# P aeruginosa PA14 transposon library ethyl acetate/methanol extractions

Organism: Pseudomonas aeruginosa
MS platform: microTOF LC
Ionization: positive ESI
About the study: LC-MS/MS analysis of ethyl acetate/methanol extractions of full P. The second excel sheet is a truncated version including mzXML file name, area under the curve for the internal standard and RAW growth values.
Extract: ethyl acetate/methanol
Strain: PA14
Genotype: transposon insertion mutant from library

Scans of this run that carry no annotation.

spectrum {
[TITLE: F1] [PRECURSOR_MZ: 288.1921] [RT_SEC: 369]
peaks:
146.059 = 6
147.066 = 9
159.069 = 7
175.062 = 36
186.057 = 17
188.070 = 15
189.080 = 6
202.077 = 5
286.178 = 40
288.196 = 100
}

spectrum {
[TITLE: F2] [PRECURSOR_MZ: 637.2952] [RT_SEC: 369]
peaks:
147.114 = 60
161.133 = 21
239.046 = 29
337.018 = 59
393.081 = 54
525.177 = 42
526.177 = 25
581.237 = 100
582.241 = 49
637.304 = 37
}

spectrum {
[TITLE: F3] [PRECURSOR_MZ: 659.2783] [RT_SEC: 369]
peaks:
149.061 = 12
163.112 = 30
267.124 = 100
268.136 = 17
323.183 = 37
324.185 = 26
415.176 = 20
416.179 = 12
433.192 = 21
659.282 = 26
}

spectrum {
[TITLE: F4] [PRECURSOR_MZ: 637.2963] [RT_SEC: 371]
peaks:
147.114 = 26
239.047 = 23
337.021 = 49
393.088 = 41
469.115 = 14
525.172 = 19
526.195 = 18
581.243 = 100
582.240 = 58
583.256 = 10
}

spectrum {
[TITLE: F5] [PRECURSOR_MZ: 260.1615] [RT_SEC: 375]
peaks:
147.062 = 9
159.050 = 6
162.048 = 10
175.062 = 56
186.070 = 8
188.074 = 22
200.104 = 6
253.144 = 7
258.138 = 10
260.165 = 100
}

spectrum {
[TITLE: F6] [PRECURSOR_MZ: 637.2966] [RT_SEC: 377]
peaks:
147.116 = 26
337.022 = 86
393.083 = 63
394.089 = 10
469.118 = 11
525.177 = 46
526.186 = 11
581.242 = 100
582.249 = 29
637.303 = 24
}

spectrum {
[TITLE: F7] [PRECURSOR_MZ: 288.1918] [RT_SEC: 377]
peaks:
147.066 = 8
159.066 = 6
174.054 = 8
175.063 = 24
176.070 = 9
186.056 = 36
188.069 = 13
273.201 = 5
286.182 = 54
288.196 = 100
}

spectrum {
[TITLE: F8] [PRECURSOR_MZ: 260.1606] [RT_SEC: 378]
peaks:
147.071 = 16
159.068 = 11
175.064 = 100
176.059 = 14
183.003 = 10
187.088 = 10
188.068 = 17
189.064 = 11
202.093 = 11
258.163 = 16
}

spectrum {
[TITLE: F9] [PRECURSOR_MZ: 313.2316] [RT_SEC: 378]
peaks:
99.044 = 39
120.046 = 32
127.035 = 33
174.056 = 62
175.064 = 50
188.073 = 100
200.077 = 28
214.091 = 28
270.175 = 29
296.333 = 30
}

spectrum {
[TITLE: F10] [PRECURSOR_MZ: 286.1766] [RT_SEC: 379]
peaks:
146.055 = 8
172.073 = 10
174.054 = 9
175.062 = 58
186.054 = 46
187.046 = 8
188.070 = 16
200.076 = 9
202.090 = 7
286.181 = 100
}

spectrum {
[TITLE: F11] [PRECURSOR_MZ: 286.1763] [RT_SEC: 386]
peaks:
146.063 = 11
147.066 = 14
159.070 = 15
175.061 = 51
176.072 = 9
186.054 = 85
188.069 = 15
198.085 = 9
200.071 = 12
286.180 = 100
}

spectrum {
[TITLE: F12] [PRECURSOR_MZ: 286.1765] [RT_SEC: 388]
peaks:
146.060 = 16
147.066 = 7
175.061 = 36
176.071 = 8
184.074 = 8
186.056 = 65
187.060 = 11
188.069 = 15
189.079 = 8
286.180 = 100
}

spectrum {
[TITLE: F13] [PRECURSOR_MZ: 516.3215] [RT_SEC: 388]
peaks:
202.120 = 87
239.234 = 67
248.129 = 100
249.144 = 34
257.248 = 86
261.116 = 33
266.144 = 46
344.184 = 59
404.202 = 40
456.304 = 98
}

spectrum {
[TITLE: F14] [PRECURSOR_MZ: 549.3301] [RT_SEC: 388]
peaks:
105.069 = 18
265.070 = 19
269.035 = 18
325.098 = 32
377.192 = 100
378.214 = 18
437.219 = 90
489.319 = 86
497.785 = 18
546.392 = 18
}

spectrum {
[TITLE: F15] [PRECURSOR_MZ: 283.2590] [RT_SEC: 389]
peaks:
81.069 = 15
97.067 = 14
143.137 = 14
146.061 = 15
172.074 = 19
175.061 = 29
183.064 = 14
186.054 = 100
200.069 = 22
201.077 = 13
}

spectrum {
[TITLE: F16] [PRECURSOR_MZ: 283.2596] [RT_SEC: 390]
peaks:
67.053 = 21
95.080 = 43
146.064 = 29
175.061 = 55
186.056 = 100
188.069 = 31
189.071 = 25
200.072 = 21
228.101 = 29
260.170 = 25
}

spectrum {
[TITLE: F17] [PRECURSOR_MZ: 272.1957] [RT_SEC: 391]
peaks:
146.057 = 17
159.069 = 100
175.060 = 25
183.990 = 17
184.080 = 89
185.085 = 22
186.059 = 19
188.073 = 30
192.956 = 17
270.188 = 82
}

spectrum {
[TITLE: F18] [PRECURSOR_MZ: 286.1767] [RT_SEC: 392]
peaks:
146.056 = 10
147.064 = 14
159.065 = 11
174.056 = 9
175.062 = 68
186.057 = 94
187.056 = 8
188.070 = 23
284.291 = 9
286.181 = 100
}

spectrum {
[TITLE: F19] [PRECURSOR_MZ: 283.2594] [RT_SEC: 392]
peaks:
80.045 = 11
81.066 = 10
83.085 = 17
97.098 = 11
144.038 = 10
146.063 = 15
175.058 = 16
186.053 = 100
189.071 = 11
226.097 = 20
}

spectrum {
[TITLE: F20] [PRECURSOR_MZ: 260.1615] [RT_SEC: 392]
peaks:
118.064 = 3
147.065 = 13
159.063 = 8
162.064 = 4
174.052 = 4
175.061 = 32
176.068 = 6
186.047 = 7
258.155 = 4
260.163 = 100
}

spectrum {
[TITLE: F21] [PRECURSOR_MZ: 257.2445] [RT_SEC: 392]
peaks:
95.049 = 21
129.057 = 18
158.057 = 22
159.070 = 67
161.044 = 21
172.099 = 25
175.060 = 100
186.058 = 74
188.073 = 38
190.045 = 29
}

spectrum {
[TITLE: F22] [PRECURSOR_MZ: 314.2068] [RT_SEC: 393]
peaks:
162.048 = 11
174.049 = 10
176.063 = 11
188.067 = 16
200.073 = 11
202.084 = 15
280.092 = 11
296.340 = 13
312.202 = 18
314.209 = 100
}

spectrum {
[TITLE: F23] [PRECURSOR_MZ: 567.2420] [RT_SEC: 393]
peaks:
83.079 = 7
97.101 = 8
195.179 = 11
247.238 = 11
265.254 = 28
266.070 = 7
266.260 = 9
282.165 = 7
294.060 = 100
295.072 = 28
}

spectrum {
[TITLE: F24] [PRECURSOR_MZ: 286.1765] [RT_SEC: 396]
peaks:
146.059 = 10
147.066 = 17
159.063 = 9
172.074 = 11
175.060 = 31
186.054 = 99
188.072 = 14
200.069 = 9
284.294 = 14
286.181 = 100
}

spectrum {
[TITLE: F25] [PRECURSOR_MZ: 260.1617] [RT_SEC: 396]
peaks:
146.055 = 7
147.064 = 16
148.070 = 4
159.065 = 6
175.063 = 51
176.063 = 7
186.051 = 9
188.070 = 11
189.083 = 7
260.165 = 100
}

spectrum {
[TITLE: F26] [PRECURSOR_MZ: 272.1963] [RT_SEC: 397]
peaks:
117.055 = 23
159.066 = 80
160.068 = 38
172.076 = 18
173.074 = 20
184.075 = 100
185.083 = 40
186.086 = 35
228.127 = 18
270.187 = 61
}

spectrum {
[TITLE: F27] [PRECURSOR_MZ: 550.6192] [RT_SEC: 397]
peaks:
107.963 = 6
174.120 = 7
202.130 = 9
261.158 = 6
298.350 = 8
322.154 = 7
330.212 = 6
353.305 = 6
547.379 = 7
550.626 = 100
}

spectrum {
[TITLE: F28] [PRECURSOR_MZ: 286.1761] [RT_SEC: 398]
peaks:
146.063 = 12
147.069 = 14
175.062 = 64
176.064 = 6
184.074 = 10
186.054 = 70
187.057 = 13
188.072 = 14
216.099 = 5
286.180 = 100
}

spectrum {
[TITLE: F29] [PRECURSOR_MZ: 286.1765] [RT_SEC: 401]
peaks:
146.062 = 8
147.063 = 9
175.063 = 60
176.065 = 11
186.055 = 69
187.053 = 10
188.068 = 21
189.080 = 9
201.081 = 10
286.181 = 100
}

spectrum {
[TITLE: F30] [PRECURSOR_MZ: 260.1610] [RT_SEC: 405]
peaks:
146.061 = 13
147.065 = 13
162.048 = 13
175.063 = 100
176.066 = 30
186.093 = 15
188.076 = 8
201.068 = 7
202.081 = 7
258.144 = 15
}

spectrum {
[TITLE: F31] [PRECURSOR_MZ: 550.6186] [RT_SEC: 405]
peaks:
197.085 = 28
225.079 = 38
229.158 = 55
260.158 = 31
263.129 = 27
298.348 = 100
379.198 = 25
433.256 = 23
437.229 = 44
548.460 = 26
}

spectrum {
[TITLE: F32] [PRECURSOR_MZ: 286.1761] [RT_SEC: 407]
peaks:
146.056 = 16
147.068 = 10
172.073 = 9
175.061 = 49
183.073 = 10
186.055 = 57
187.064 = 10
188.068 = 27
202.086 = 10
286.179 = 100
}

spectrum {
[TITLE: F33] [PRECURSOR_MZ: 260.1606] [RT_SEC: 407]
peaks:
128.046 = 11
146.058 = 31
147.070 = 17
159.070 = 13
162.052 = 13
175.062 = 100
176.067 = 25
177.067 = 10
186.079 = 9
188.071 = 16
}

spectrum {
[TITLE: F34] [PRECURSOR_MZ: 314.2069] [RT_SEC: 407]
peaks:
72.076 = 24
146.058 = 58
147.075 = 24
160.066 = 52
175.061 = 100
176.067 = 41
184.082 = 28
186.058 = 47
188.068 = 40
202.080 = 29
}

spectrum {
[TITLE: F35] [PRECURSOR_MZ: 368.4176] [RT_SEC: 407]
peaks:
132.043 = 84
147.060 = 73
152.064 = 86
253.063 = 62
268.271 = 65
272.201 = 81
281.224 = 78
307.262 = 65
353.304 = 100
}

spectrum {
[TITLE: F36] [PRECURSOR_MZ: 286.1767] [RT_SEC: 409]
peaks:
147.066 = 12
159.068 = 21
175.062 = 63
176.063 = 11
184.073 = 8
186.055 = 74
188.068 = 14
200.070 = 12
202.091 = 8
286.181 = 100
}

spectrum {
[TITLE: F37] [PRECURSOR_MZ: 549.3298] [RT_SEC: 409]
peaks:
185.083 = 42
197.077 = 30
225.072 = 100
281.136 = 31
298.345 = 28
299.364 = 30
437.216 = 47
489.323 = 46
490.322 = 66
491.334 = 46
}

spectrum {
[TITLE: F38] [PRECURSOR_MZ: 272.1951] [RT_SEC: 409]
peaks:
159.072 = 28
160.074 = 14
172.072 = 16
174.057 = 14
175.061 = 12
184.082 = 22
185.084 = 46
199.114 = 11
215.090 = 12
270.187 = 100
}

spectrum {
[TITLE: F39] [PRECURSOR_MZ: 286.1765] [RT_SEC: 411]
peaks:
146.058 = 20
147.064 = 10
174.052 = 12
175.062 = 100
186.054 = 82
187.058 = 19
188.066 = 20
189.073 = 8
200.075 = 8
286.179 = 99
}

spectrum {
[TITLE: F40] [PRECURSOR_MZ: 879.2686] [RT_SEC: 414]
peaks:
116.052 = 6
172.115 = 31
286.034 = 3
471.104 = 100
472.106 = 20
473.100 = 56
474.103 = 8
}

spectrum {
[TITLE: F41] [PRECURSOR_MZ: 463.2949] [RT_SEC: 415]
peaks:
141.062 = 23
178.095 = 22
212.081 = 20
243.064 = 13
323.138 = 23
351.173 = 100
352.173 = 19
424.318 = 16
425.333 = 14
461.303 = 15
}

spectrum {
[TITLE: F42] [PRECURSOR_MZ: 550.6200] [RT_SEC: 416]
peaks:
137.056 = 9
183.062 = 19
207.068 = 11
245.106 = 6
298.343 = 14
376.175 = 9
377.193 = 7
489.325 = 8
528.785 = 6
550.628 = 100
}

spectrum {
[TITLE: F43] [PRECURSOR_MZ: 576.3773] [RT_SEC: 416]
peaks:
116.016 = 10
133.078 = 10
219.176 = 9
222.139 = 9
251.160 = 8
259.169 = 8
278.175 = 10
288.225 = 9
361.146 = 12
576.383 = 100
}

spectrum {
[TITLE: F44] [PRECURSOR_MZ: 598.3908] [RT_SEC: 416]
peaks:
196.067 = 14
238.111 = 10
272.222 = 10
289.200 = 14
327.149 = 10
329.239 = 14
445.250 = 12
541.287 = 11
596.285 = 89
598.396 = 100
}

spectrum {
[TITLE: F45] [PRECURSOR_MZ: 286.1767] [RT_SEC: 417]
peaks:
146.056 = 19
147.066 = 12
174.050 = 13
175.062 = 59
186.054 = 71
188.070 = 13
198.092 = 14
200.070 = 10
202.088 = 10
286.179 = 100
}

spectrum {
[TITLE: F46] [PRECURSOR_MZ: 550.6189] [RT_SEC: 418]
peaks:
85.031 = 9
297.332 = 9
298.347 = 13
299.352 = 9
313.269 = 8
435.193 = 9
450.335 = 9
489.308 = 9
547.385 = 9
550.627 = 100
}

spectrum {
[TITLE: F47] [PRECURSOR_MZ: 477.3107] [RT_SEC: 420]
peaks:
153.052 = 31
171.063 = 7
172.114 = 6
173.116 = 7
290.025 = 7
295.226 = 8
365.192 = 65
366.203 = 16
417.300 = 6
477.317 = 100
}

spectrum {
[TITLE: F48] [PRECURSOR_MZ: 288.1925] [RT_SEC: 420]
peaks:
146.058 = 9
147.065 = 7
159.072 = 7
175.063 = 50
176.065 = 7
186.055 = 39
188.071 = 20
202.087 = 7
286.182 = 90
288.196 = 100
}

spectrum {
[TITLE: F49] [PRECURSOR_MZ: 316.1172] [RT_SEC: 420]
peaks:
154.016 = 47
163.113 = 16
175.063 = 31
188.072 = 17
217.030 = 15
260.060 = 100
262.060 = 22
313.357 = 16
314.214 = 49
316.120 = 47
}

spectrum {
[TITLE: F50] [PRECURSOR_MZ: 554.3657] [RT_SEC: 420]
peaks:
89.056 = 11
123.117 = 10
149.069 = 10
239.121 = 13
298.344 = 12
550.628 = 16
551.385 = 20
551.630 = 100
552.641 = 22
554.369 = 86
}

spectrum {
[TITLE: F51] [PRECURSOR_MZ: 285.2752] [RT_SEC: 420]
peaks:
146.060 = 16
147.071 = 8
174.052 = 10
175.061 = 50
186.055 = 100
187.055 = 13
188.071 = 28
198.097 = 9
201.074 = 12
202.085 = 14
}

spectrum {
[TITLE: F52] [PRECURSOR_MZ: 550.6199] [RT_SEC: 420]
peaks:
125.134 = 5
137.056 = 5
183.063 = 7
207.071 = 5
223.110 = 5
248.129 = 9
273.201 = 5
295.193 = 7
298.341 = 17
550.625 = 100
}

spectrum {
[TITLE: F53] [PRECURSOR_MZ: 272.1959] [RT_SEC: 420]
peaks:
159.067 = 54
169.085 = 13
172.075 = 80
173.082 = 17
175.060 = 14
184.075 = 30
185.082 = 13
186.088 = 22
198.090 = 23
270.187 = 100
}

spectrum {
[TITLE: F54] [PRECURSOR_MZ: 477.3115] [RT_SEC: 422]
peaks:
153.055 = 41
171.065 = 18
193.048 = 6
253.067 = 15
286.194 = 5
305.171 = 10
365.191 = 62
366.198 = 8
417.296 = 15
477.315 = 100
}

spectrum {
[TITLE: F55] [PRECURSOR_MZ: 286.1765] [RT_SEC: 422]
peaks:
159.062 = 9
174.052 = 9
175.061 = 54
176.063 = 7
186.054 = 83
187.057 = 7
188.069 = 21
200.069 = 9
202.084 = 12
286.180 = 100
}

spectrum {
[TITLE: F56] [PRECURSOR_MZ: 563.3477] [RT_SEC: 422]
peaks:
151.076 = 19
179.070 = 37
197.080 = 96
448.272 = 29
451.234 = 27
500.367 = 19
503.331 = 30
560.390 = 51
561.393 = 27
563.356 = 100
}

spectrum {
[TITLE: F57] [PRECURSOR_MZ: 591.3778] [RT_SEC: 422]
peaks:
153.056 = 4
168.050 = 4
215.118 = 5
333.148 = 5
461.239 = 7
479.263 = 31
480.273 = 9
517.312 = 5
589.410 = 6
591.382 = 100
}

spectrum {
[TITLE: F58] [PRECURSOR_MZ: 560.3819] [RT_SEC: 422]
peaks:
179.070 = 27
197.079 = 52
208.127 = 17
236.126 = 20
446.243 = 26
448.257 = 41
451.219 = 31
500.370 = 34
558.377 = 78
560.387 = 100
}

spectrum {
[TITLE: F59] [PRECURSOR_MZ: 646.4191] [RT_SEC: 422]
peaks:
207.144 = 19
234.143 = 27
280.152 = 23
320.150 = 19
474.284 = 16
534.303 = 20
584.384 = 23
586.407 = 18
644.406 = 44
646.425 = 100
}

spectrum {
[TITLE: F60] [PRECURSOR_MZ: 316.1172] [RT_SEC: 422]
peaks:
146.058 = 12
175.059 = 38
176.072 = 12
184.068 = 8
188.069 = 17
202.086 = 12
218.045 = 8
260.056 = 21
296.327 = 8
314.207 = 100
}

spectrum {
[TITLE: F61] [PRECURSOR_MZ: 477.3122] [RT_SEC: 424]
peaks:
125.062 = 5
135.043 = 5
153.054 = 51
171.065 = 36
305.168 = 8
365.192 = 50
366.196 = 5
417.291 = 13
418.294 = 3
477.317 = 100
}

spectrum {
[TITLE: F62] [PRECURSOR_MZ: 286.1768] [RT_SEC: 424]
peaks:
146.059 = 14
147.069 = 8
172.078 = 6
175.063 = 50
176.068 = 11
186.055 = 53
187.059 = 6
188.070 = 17
202.083 = 9
286.179 = 100
}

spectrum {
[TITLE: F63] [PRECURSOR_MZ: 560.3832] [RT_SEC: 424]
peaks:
197.078 = 21
236.128 = 21
254.136 = 34
276.116 = 11
388.234 = 20
446.248 = 21
448.263 = 28
500.368 = 33
558.371 = 53
560.391 = 100
}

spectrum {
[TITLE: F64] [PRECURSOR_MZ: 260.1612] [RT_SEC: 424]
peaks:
146.059 = 7
147.069 = 7
159.064 = 5
162.048 = 5
175.062 = 53
176.061 = 8
186.059 = 9
188.067 = 15
189.081 = 10
260.164 = 100
}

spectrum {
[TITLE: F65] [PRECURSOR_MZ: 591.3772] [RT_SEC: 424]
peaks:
208.072 = 4
291.263 = 4
298.190 = 5
309.332 = 4
405.187 = 4
461.250 = 11
479.257 = 20
480.257 = 5
517.327 = 8
591.380 = 100
}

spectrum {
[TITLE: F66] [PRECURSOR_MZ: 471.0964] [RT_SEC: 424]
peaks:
116.050 = 49
128.139 = 14
153.052 = 58
154.036 = 12
171.064 = 100
172.112 = 74
177.178 = 13
284.010 = 12
360.214 = 38
469.361 = 24
}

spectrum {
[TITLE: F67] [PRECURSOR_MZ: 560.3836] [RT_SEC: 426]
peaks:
197.080 = 9
218.120 = 8
236.128 = 18
254.137 = 16
388.249 = 13
448.260 = 21
500.372 = 24
557.443 = 7
558.371 = 13
560.391 = 100
}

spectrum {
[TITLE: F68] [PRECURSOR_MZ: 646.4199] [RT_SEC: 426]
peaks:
244.137 = 55
258.153 = 67
263.150 = 44
414.263 = 49
474.283 = 47
535.299 = 49
586.407 = 100
589.350 = 48
643.285 = 61
644.402 = 60
}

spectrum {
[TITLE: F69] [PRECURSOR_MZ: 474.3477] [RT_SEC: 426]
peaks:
125.060 = 27
153.055 = 67
171.063 = 100
172.104 = 9
305.171 = 18
362.233 = 25
365.193 = 44
366.194 = 11
417.294 = 28
474.352 = 45
}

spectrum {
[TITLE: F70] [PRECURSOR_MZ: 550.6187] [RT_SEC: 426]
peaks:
107.044 = 3
252.121 = 3
298.345 = 13
441.667 = 3
479.315 = 3
546.372 = 3
548.490 = 4
548.594 = 3
548.790 = 3
550.626 = 100
}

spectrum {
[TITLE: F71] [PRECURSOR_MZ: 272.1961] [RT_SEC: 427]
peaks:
158.065 = 8
159.067 = 51
160.073 = 9
169.077 = 7
172.077 = 12
175.067 = 9
184.074 = 30
185.076 = 17
270.193 = 49
272.200 = 100
}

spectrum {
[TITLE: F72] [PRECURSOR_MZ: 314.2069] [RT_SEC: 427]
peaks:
159.073 = 10
175.064 = 15
176.064 = 10
186.060 = 20
188.060 = 22
198.090 = 13
199.060 = 11
296.330 = 9
312.198 = 13
314.210 = 100
}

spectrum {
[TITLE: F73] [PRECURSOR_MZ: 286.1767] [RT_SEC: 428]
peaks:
146.057 = 9
147.069 = 10
175.061 = 55
184.083 = 8
186.054 = 79
187.055 = 9
188.069 = 23
200.072 = 6
202.082 = 8
286.181 = 100
}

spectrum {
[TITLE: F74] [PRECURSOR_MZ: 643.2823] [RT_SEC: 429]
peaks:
255.156 = 9
271.182 = 9
288.197 = 9
317.190 = 9
365.204 = 10
477.315 = 15
478.315 = 16
511.209 = 10
640.423 = 12
643.291 = 100
}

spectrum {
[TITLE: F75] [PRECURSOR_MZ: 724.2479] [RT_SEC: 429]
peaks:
359.050 = 8
415.114 = 11
433.120 = 5
449.105 = 8
667.202 = 12
668.201 = 5
683.235 = 100
684.236 = 30
685.237 = 31
686.236 = 7
}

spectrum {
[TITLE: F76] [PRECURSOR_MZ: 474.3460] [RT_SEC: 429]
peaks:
86.092 = 21
171.088 = 40
203.018 = 22
249.074 = 20
249.147 = 21
305.144 = 22
361.187 = 63
362.227 = 100
365.185 = 47
413.270 = 26
}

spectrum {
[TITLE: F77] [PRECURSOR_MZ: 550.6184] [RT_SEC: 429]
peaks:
211.145 = 19
229.148 = 18
286.184 = 19
296.328 = 23
298.348 = 100
299.347 = 19
307.151 = 20
532.471 = 19
548.391 = 23
548.607 = 26
}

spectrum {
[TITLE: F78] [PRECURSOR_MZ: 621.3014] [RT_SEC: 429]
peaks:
147.116 = 20
215.147 = 17
216.148 = 19
223.053 = 66
271.206 = 25
279.118 = 40
280.117 = 26
335.175 = 26
453.120 = 25
509.188 = 100
}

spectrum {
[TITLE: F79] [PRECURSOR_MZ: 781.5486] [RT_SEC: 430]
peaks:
301.141 = 11
391.281 = 77
392.283 = 16
393.296 = 12
413.266 = 100
414.268 = 21
}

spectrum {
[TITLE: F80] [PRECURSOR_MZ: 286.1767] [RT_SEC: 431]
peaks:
146.058 = 13
147.064 = 11
159.069 = 11
174.058 = 7
175.061 = 45
186.056 = 82
188.071 = 33
200.071 = 8
202.083 = 8
286.180 = 100
}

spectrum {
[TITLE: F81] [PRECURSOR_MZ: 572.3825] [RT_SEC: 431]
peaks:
202.122 = 72
248.127 = 100
266.141 = 85
267.143 = 35
288.120 = 42
348.138 = 20
400.245 = 57
460.269 = 72
461.263 = 34
512.372 = 49
}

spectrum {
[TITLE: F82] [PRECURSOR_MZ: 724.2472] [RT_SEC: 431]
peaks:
359.050 = 8
399.082 = 5
433.114 = 5
627.179 = 8
667.195 = 14
668.207 = 7
683.229 = 100
684.234 = 43
685.227 = 44
686.230 = 8
}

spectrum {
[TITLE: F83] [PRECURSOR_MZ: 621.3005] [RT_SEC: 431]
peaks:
161.044 = 10
271.229 = 8
279.115 = 15
286.182 = 100
287.168 = 9
346.212 = 9
440.328 = 9
486.349 = 10
509.191 = 17
619.364 = 13
}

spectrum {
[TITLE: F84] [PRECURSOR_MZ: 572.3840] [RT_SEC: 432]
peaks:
175.111 = 6
202.121 = 14
220.129 = 7
248.128 = 25
249.130 = 5
266.139 = 28
400.244 = 19
460.267 = 20
512.367 = 14
572.392 = 100
}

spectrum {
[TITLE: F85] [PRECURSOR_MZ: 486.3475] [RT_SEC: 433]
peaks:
167.077 = 3
168.067 = 3
219.204 = 3
220.130 = 3
262.104 = 14
263.101 = 5
374.231 = 64
375.235 = 17
376.234 = 4
486.353 = 100
}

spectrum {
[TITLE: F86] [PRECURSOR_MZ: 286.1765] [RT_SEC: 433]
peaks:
146.060 = 13
158.062 = 8
159.066 = 9
174.053 = 11
175.063 = 59
184.074 = 13
186.054 = 62
187.059 = 11
188.070 = 13
286.180 = 100
}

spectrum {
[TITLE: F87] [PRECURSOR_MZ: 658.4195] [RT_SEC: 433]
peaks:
228.143 = 29
229.125 = 20
246.149 = 36
274.141 = 45
292.155 = 100
293.162 = 30
374.151 = 16
434.170 = 17
547.326 = 16
598.397 = 38
}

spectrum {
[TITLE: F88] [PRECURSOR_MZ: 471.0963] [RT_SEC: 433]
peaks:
116.055 = 31
129.986 = 8
172.115 = 100
173.115 = 17
223.081 = 10
305.199 = 8
324.216 = 9
368.366 = 11
427.331 = 8
469.386 = 22
}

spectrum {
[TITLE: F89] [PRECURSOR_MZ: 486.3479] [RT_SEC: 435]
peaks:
117.069 = 6
143.030 = 9
150.129 = 6
159.092 = 6
174.128 = 9
192.045 = 6
262.114 = 14
374.230 = 100
375.230 = 33
483.361 = 7
}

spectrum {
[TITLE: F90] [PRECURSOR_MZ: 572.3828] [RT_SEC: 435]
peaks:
220.130 = 22
248.130 = 100
266.138 = 58
267.150 = 32
286.183 = 33
401.256 = 25
460.260 = 34
461.259 = 22
512.370 = 29
547.036 = 22
}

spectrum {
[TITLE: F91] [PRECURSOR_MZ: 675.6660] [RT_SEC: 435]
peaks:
111.118 = 6
121.096 = 7
177.164 = 6
226.221 = 7
268.261 = 6
286.180 = 6
303.307 = 16
321.315 = 25
338.340 = 100
339.346 = 30
}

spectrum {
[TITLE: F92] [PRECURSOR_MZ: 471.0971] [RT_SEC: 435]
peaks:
116.054 = 34
117.055 = 15
126.127 = 14
171.055 = 15
172.113 = 100
173.117 = 39
210.146 = 14
286.036 = 14
362.226 = 15
468.395 = 20
}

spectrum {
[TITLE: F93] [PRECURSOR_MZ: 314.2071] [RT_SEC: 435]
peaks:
146.059 = 44
159.070 = 37
174.064 = 27
175.065 = 84
186.059 = 35
187.054 = 31
188.072 = 100
196.074 = 25
312.194 = 63
312.356 = 60
}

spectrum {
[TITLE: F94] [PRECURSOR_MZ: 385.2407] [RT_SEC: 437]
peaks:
102.011 = 18
118.971 = 4
160.996 = 60
162.991 = 3
231.098 = 4
273.121 = 100
274.124 = 15
275.115 = 9
385.246 = 35
}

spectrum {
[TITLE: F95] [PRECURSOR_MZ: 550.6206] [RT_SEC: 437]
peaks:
211.145 = 1
298.345 = 15
299.350 = 3
324.262 = 1
385.468 = 1
503.790 = 1
508.422 = 1
509.316 = 3
548.617 = 2
550.627 = 100
}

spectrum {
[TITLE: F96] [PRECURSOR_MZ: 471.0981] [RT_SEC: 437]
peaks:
116.052 = 13
172.112 = 100
173.116 = 7
174.106 = 9
221.020 = 7
301.801 = 9
311.287 = 8
398.300 = 7
469.389 = 48
471.097 = 22
}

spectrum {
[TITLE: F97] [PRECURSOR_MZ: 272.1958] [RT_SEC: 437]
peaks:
146.061 = 8
159.066 = 43
160.075 = 16
172.073 = 22
175.063 = 22
184.074 = 27
185.079 = 9
186.089 = 16
270.184 = 44
272.199 = 100
}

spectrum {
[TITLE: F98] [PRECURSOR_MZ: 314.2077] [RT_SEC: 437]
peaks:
146.059 = 46
174.059 = 47
175.064 = 100
184.072 = 40
186.058 = 64
188.069 = 100
189.076 = 35
272.202 = 37
312.199 = 96
312.362 = 87
}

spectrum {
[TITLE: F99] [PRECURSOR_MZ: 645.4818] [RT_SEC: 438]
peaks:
154.131 = 63
241.230 = 61
257.228 = 55
260.168 = 100
278.154 = 47
370.265 = 48
372.120 = 52
423.204 = 50
491.335 = 53
592.419 = 58
}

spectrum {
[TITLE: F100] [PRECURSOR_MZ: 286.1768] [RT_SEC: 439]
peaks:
146.060 = 14
159.070 = 18
174.053 = 15
175.062 = 80
176.068 = 16
184.076 = 13
186.056 = 100
187.059 = 18
188.070 = 31
201.078 = 13
}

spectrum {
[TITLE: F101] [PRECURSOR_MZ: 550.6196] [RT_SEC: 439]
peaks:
177.110 = 9
207.117 = 9
231.209 = 8
294.307 = 8
296.338 = 8
298.261 = 10
298.349 = 100
299.351 = 14
343.655 = 8
547.832 = 8
}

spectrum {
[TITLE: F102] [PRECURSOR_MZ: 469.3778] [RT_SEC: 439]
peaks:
116.050 = 13
128.140 = 6
172.116 = 100
173.122 = 14
211.003 = 7
268.032 = 8
296.137 = 9
302.278 = 9
466.522 = 6
467.347 = 8
}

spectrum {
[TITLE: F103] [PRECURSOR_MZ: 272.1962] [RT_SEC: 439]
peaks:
159.067 = 38
160.075 = 33
172.072 = 30
173.082 = 12
174.090 = 11
184.074 = 66
185.083 = 29
186.088 = 26
198.096 = 31
270.185 = 100
}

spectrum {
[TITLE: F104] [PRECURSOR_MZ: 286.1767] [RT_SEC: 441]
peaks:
146.059 = 9
147.064 = 6
175.062 = 45
186.055 = 64
187.061 = 11
188.071 = 15
189.078 = 11
200.071 = 7
202.086 = 10
286.180 = 100
}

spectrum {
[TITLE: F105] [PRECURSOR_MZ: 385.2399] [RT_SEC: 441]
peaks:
102.004 = 9
123.117 = 8
160.992 = 58
212.193 = 9
230.114 = 9
256.063 = 8
273.121 = 100
274.118 = 13
321.319 = 9
382.322 = 10
}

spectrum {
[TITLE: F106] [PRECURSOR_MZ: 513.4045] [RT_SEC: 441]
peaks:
132.102 = 55
149.022 = 92
260.170 = 96
286.022 = 57
286.195 = 69
288.193 = 100
471.089 = 59
498.296 = 49
498.453 = 53
511.395 = 88
}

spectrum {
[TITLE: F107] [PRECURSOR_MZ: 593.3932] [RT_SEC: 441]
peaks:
195.063 = 12
211.058 = 15
213.075 = 41
419.237 = 11
479.259 = 40
481.268 = 26
531.361 = 12
533.378 = 18
591.389 = 36
593.401 = 100
}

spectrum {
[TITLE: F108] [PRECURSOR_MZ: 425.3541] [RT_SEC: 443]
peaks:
179.100 = 3
286.184 = 4
362.929 = 5
393.264 = 5
407.297 = 6
409.301 = 4
423.324 = 100
425.357 = 74
}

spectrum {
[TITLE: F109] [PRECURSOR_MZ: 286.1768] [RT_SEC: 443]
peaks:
146.060 = 11
147.067 = 13
159.064 = 11
175.062 = 61
186.055 = 59
188.068 = 31
189.078 = 8
200.068 = 9
202.083 = 6
286.180 = 100
}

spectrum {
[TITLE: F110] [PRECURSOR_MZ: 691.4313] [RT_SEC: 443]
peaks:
205.087 = 26
223.098 = 22
233.080 = 24
251.093 = 49
269.099 = 58
325.163 = 21
519.295 = 20
631.414 = 20
688.472 = 25
691.438 = 100
}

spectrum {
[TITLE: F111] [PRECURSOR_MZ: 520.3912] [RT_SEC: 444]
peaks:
190.121 = 9
191.110 = 11
232.136 = 7
250.144 = 100
251.152 = 6
278.132 = 13
296.145 = 27
297.145 = 6
408.277 = 8
520.393 = 17
}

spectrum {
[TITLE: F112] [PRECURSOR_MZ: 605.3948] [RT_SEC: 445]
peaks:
161.059 = 10
179.067 = 7
189.052 = 7
207.065 = 13
225.075 = 42
433.253 = 11
493.277 = 17
545.382 = 25
602.436 = 7
605.403 = 100
}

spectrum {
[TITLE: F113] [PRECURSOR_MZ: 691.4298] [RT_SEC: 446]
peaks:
205.088 = 23
233.079 = 17
251.093 = 100
269.104 = 30
308.149 = 24
325.156 = 14
632.426 = 11
688.475 = 53
689.484 = 30
691.438 = 43
}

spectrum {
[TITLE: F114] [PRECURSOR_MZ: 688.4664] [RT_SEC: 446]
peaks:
205.086 = 19
207.144 = 21
233.083 = 37
251.093 = 98
308.147 = 37
407.164 = 20
516.319 = 26
628.459 = 36
686.458 = 30
688.476 = 100
}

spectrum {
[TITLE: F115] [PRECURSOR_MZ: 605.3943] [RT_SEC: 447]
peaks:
179.065 = 12
207.068 = 25
225.075 = 100
226.079 = 20
433.254 = 24
490.311 = 16
493.278 = 15
545.382 = 30
602.442 = 33
603.439 = 20
}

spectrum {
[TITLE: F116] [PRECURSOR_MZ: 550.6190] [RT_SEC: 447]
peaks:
130.158 = 24
201.134 = 13
296.334 = 13
297.333 = 13
298.347 = 100
503.404 = 14
547.356 = 16
548.312 = 14
548.446 = 18
548.795 = 15
}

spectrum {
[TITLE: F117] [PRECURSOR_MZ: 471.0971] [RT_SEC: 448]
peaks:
83.085 = 7
116.049 = 22
117.048 = 8
160.115 = 7
172.115 = 100
279.911 = 7
286.040 = 10
409.341 = 6
469.375 = 16
471.103 = 11
}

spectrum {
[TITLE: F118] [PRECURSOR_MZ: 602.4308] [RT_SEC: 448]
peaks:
161.059 = 16
179.070 = 17
207.066 = 28
225.073 = 100
433.252 = 35
488.293 = 24
490.315 = 21
493.277 = 27
545.371 = 32
600.417 = 21
}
